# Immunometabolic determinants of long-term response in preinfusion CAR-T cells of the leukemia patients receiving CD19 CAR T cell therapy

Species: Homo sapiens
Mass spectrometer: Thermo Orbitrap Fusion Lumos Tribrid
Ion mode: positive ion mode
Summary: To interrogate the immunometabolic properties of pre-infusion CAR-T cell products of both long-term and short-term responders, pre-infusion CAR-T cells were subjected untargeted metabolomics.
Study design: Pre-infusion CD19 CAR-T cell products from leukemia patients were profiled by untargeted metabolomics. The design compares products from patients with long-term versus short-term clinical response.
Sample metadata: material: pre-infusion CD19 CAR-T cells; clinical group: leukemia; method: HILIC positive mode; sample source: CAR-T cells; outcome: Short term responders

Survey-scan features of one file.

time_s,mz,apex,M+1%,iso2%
54,723.541,7.6e5,69,-
54,198.185,6.3e5,-,-
54,208.170,6.1e5,-,-
54,752.562,4.7e5,96,-
54,781.583,3.9e5,-,-
54,259.169,3.5e5,-,-
54,163.148,2.9e5,-,-
54,254.211,2.9e5,-,-
54,279.159,2.6e5,-,-
54,393.287,2.3e5,-,-
54,511.436,2.3e5,-,-
54,474.309,2.3e5,-,-
54,241.143,2.2e5,-,-
54,237.185,2.0e5,-,-
54,312.326,1.9e5,-,-
54,255.195,1.8e5,-,-
54,302.197,1.8e5,-,-
54,223.169,1.6e5,-,-
54,270.279,1.6e5,-,-
54,257.127,1.4e5,-,-
54,311.258,1.2e5,-,-
54,341.196,1.1e5,-,-
54,131.085,1.1e5,-,-
54,310.311,9.6e5,-,-
54,350.326,4.7e5,-,-
54,173.132,4.2e5,-,-
54,376.259,4.1e5,-,-
54,191.143,3.9e5,-,-
54,538.519,3.6e5,-,-
54,333.300,3.1e5,-,-
54,395.363,2.9e5,-,-
54,269.165,2.0e5,-,-
54,469.390,2.0e5,-,-
54,460.292,1.7e5,-,-
54,197.117,1.6e5,-,-
54,284.295,1.6e5,-,-
54,251.201,1.4e5,-,-
54,187.108,1.3e5,-,-
54,139.050,1.2e5,-,-
55,578.437,9.6e5,78,-
55,549.416,7.9e5,68,-
55,282.279,3.3e5,-,-
55,212.201,3.1e5,-,-
55,225.149,2.3e5,-,-
55,736.447,2.2e5,-,-
55,319.284,1.9e5,-,-
55,295.191,1.5e5,-,-
55,408.369,1.4e5,-,-
55,181.159,1.4e5,-,-
55,394.353,6.5e5,-,-
55,377.326,4.6e5,-,-
55,520.395,3.8e5,57,-
55,509.280,2.6e5,-,-
55,271.154,1.9e5,-,-
55,491.374,1.9e5,-,-
55,390.212,9.9e4,-,-
56,376.342,9.7e5,-,-
56,520.509,7.3e5,47,-
56,247.094,7.0e5,-,-
56,528.275,6.9e5,36,-
56,257.057,6.5e5,-,-
56,518.493,5.4e5,36,-
56,400.306,5.2e5,-,-
56,492.478,4.7e5,31,-
56,363.311,3.5e5,-,-
56,536.504,3.3e5,38,-
56,366.322,3.1e5,-,-
56,421.352,3.1e5,-,-
56,349.294,3.0e5,-,-
56,135.117,2.7e5,-,-
56,722.431,2.5e5,-,-
56,501.306,2.5e5,-,-
56,452.394,2.3e5,-,-
56,510.488,1.7e5,-,-
56,307.263,1.7e5,-,-
56,159.080,1.6e5,-,-
56,539.522,1.6e5,-,-
56,317.284,1.3e5,-,-
56,324.290,7.9e5,25,-
56,242.212,6.8e5,-,-
56,417.336,6.7e5,-,-
56,628.184,6.5e5,-,-
56,348.311,6.4e5,-,-
56,500.243,6.3e5,-,-
56,536.343,6.2e5,-,-
56,274.084,5.4e5,-,-
56,383.316,5.3e5,-,-
56,214.180,5.3e5,-,-
56,109.101,4.5e5,-,-
56,156.113,4.4e5,-,-
56,481.249,4.4e5,-,-
56,424.363,4.1e5,-,-
56,380.332,3.4e5,-,-
56,335.280,3.2e5,-,-
56,193.159,3.0e5,-,-
56,191.180,2.2e5,-,-
56,298.274,2.1e5,-,-
56,256.227,1.8e5,-,-
57,95.085,7.7e5,-,-
57,140.082,6.3e5,-,-
57,326.306,4.6e5,-,-
57,376.306,4.3e5,-,-
57,410.348,4.1e5,-,-
57,334.311,3.7e5,-,-
57,239.237,3.1e5,-,-
57,283.167,3.0e5,-,-
57,211.169,2.8e5,-,-
57,406.177,2.2e5,-,-
57,225.112,1.5e5,-,-
58,522.327,6.4e5,-,-
58,395.277,6.3e5,-,-
58,253.253,6.2e5,26,-
58,281.248,5.8e5,-,-
58,396.332,5.2e5,-,-
58,420.332,5.2e5,-,-
58,263.237,3.6e5,-,-
58,407.337,1.3e5,-,-
58,340.284,1.3e5,-,-
58,482.405,9.0e5,29,-
58,308.295,7.2e5,-,-
58,353.268,5.6e5,-,-
58,468.389,5.4e5,-,-
58,382.316,5.2e5,-,-
58,296.259,5.1e5,-,-
58,502.374,4.7e5,-,-
58,225.196,4.2e5,-,-
58,399.326,4.0e5,37,-
58,366.300,3.3e5,-,-
58,215.128,2.9e5,-,-
58,318.191,2.8e5,-,-
58,193.122,2.4e5,-,-
58,471.332,2.3e5,-,-
58,299.149,2.1e5,-,-
58,378.316,2.1e5,-,-
59,454.374,8.4e5,-,-
59,464.358,7.8e5,-,-
59,368.316,7.7e5,23,-
59,350.305,7.3e5,-,-
59,362.290,6.6e5,-,-
59,398.342,5.7e5,-,-
59,194.997,4.7e5,-,-
59,345.264,4.7e5,-,-
59,104.062,4.4e5,-,-
59,103.802,4.1e5,-,-
59,111.080,4.0e5,-,-
59,348.290,4.0e5,-,-
59,263.128,3.4e5,-,-
59,364.142,3.3e5,-,-
59,103.804,3.0e5,-,-
59,166.086,2.8e5,-,-
59,258.206,2.7e5,-,-
59,396.347,2.6e5,-,-
59,125.060,2.4e5,-,-
59,192.124,2.2e5,-,-
59,309.170,2.1e5,-,-
59,83.049,2.1e5,-,-
59,151.112,2.0e5,-,-
59,320.207,2.0e5,-,-
59,540.447,1.9e5,-,-
59,177.127,1.8e5,-,-
59,87.044,1.8e5,-,-
59,381.314,1.8e5,-,-
59,380.228,1.7e5,-,-
59,161.096,1.7e5,-,-
59,272.149,1.7e5,-,-
59,269.175,1.5e5,-,-
59,362.218,1.4e5,-,-
59,226.108,1.4e5,-,-
59,193.002,9.4e5,-,-
59,526.431,9.1e5,-,-
59,369.263,9.1e5,-,-
59,440.358,9.0e5,-,-
59,202.108,9.0e5,-,-
59,97.065,7.9e5,-,-
59,133.065,7.8e5,-,-
59,446.253,7.3e5,-,-
59,165.991,7.3e5,-,-
59,546.400,7.0e5,-,-
59,103.054,6.0e5,-,-
59,514.280,5.4e5,-,-
59,453.167,5.2e5,-,-
59,512.415,4.4e5,-,-
59,106.065,4.1e5,-,-
59,115.054,3.9e5,-,-
59,117.070,3.8e5,-,-
59,132.081,3.8e5,-,-
59,81.070,3.5e5,-,-
59,147.102,3.5e5,-,-
59,139.075,3.4e5,-,-
59,277.107,3.3e5,-,-
59,384.311,3.1e5,-,-
59,217.120,3.1e5,-,-
59,133.101,3.0e5,-,-
59,346.132,2.9e5,-,-
59,111.044,2.9e5,-,-
59,151.075,2.7e5,-,-
59,165.091,2.7e5,-,-
59,125.096,2.6e5,-,-
59,129.055,2.4e5,-,-
59,141.091,2.2e5,-,-
